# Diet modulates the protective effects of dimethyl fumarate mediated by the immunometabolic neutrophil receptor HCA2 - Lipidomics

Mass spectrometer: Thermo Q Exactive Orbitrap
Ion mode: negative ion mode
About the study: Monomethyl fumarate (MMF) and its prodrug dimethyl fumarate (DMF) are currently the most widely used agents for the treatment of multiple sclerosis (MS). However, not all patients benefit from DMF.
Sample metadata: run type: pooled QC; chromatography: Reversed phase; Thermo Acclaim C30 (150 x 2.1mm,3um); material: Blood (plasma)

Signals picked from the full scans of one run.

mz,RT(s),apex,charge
856.6054,1018,1.2e5,1
852.6126,1018,1.2e5,-
888.7164,1018,1.2e5,1
914.6486,1018,7.8e4,1
1250.5454,1018,5.7e4,-
687.5380,1018,3.8e4,-
1006.6788,1019,1.2e5,1
1171.7834,1019,9.7e4,1
1074.6675,1019,5.4e4,1
736.6485,1019,5.2e4,-
646.6163,1021,6.6e5,1
938.6906,1021,5.4e5,1
711.6283,1021,4.8e5,-
684.6113,1021,3.6e5,-
709.6126,1021,3.2e5,1
682.5935,1021,3.0e5,-
687.6099,1021,6.8e4,-
730.5794,1021,6.3e4,-
739.6680,1021,4.9e4,-
1058.7577,1021,4.5e4,-
942.8127,1021,4.4e4,-
1142.6589,1021,4.4e4,-
812.5367,1021,4.3e4,-
870.6619,1021,3.7e4,-
976.7411,1023,1.1e5,1
793.5554,1023,4.6e4,-
828.6954,1023,4.1e4,-
780.5958,1027,1.6e5,1
998.7637,1027,1.2e5,1
1147.7848,1027,8.5e4,1
738.6658,1027,8.2e4,-
692.6593,1029,7.3e4,1
622.6176,1031,8.4e5,1
685.6142,1031,5.0e5,1
658.5950,1031,4.0e5,1
811.6461,1031,9.5e4,-
1002.7563,1031,6.7e4,1
834.6442,1031,5.8e4,1
767.5415,1031,5.2e4,-
878.6318,1031,4.2e4,1
1618.4089,1031,4.0e4,1
757.5129,1031,3.4e4,-
706.6397,1033,2.6e5,1
660.6332,1033,1.3e5,1
723.6302,1033,8.9e4,1
696.6108,1033,8.7e4,-
882.7083,1033,3.5e4,-
844.6473,1035,6.7e4,1
772.6261,1035,4.0e4,-
952.7433,1037,6.6e4,-
914.6894,1039,6.3e5,1
862.7127,1039,2.8e5,1
1118.6515,1039,7.0e4,1
1050.6641,1039,6.2e4,1
891.5464,1039,5.7e4,1
974.7632,1039,5.4e4,-
854.6687,1039,4.8e4,1
881.5195,1039,4.7e4,1
1186.6409,1039,4.5e4,1
984.7458,1041,5.8e5,1
756.6749,1041,1.4e5,1
982.6768,1041,1.2e5,1
555.4797,1041,1.2e5,1
1052.7318,1041,1.1e5,1
830.5462,1041,9.0e4,1
756.5928,1041,7.4e4,1
1120.7194,1041,6.0e4,1
746.5657,1041,3.6e4,-
848.6229,1041,3.4e4,-
1188.7039,1041,3.4e4,1
1256.6926,1041,3.4e4,-
826.6299,1041,3.3e4,-
729.6387,1043,8.9e5,1
677.5532,1043,4.2e5,1
779.5393,1043,3.0e5,1
780.6355,1043,1.8e5,1
769.5105,1043,1.7e5,1
726.6633,1043,8.3e4,1
960.8292,1043,7.8e4,1
766.5664,1043,7.1e4,-
765.5594,1043,7.1e4,-
1165.7711,1043,6.7e4,1
714.5433,1043,6.3e4,1
794.5559,1043,6.3e4,1
978.7579,1043,6.2e4,1
828.5445,1043,5.6e4,1
894.6617,1043,4.1e4,-
764.6792,1043,3.9e4,-
789.6744,1043,3.7e4,-
748.5670,1043,3.4e4,-
793.5557,1043,3.4e4,-
1010.7621,1044,3.1e5,1
724.6495,1044,1.3e5,1
762.5289,1044,1.2e5,1
796.5217,1044,1.2e5,1
928.7999,1044,8.7e4,1
1078.7475,1044,6.6e4,1
762.5610,1044,5.8e4,1
1317.2474,1044,4.9e4,-
1072.7609,1044,4.3e4,1
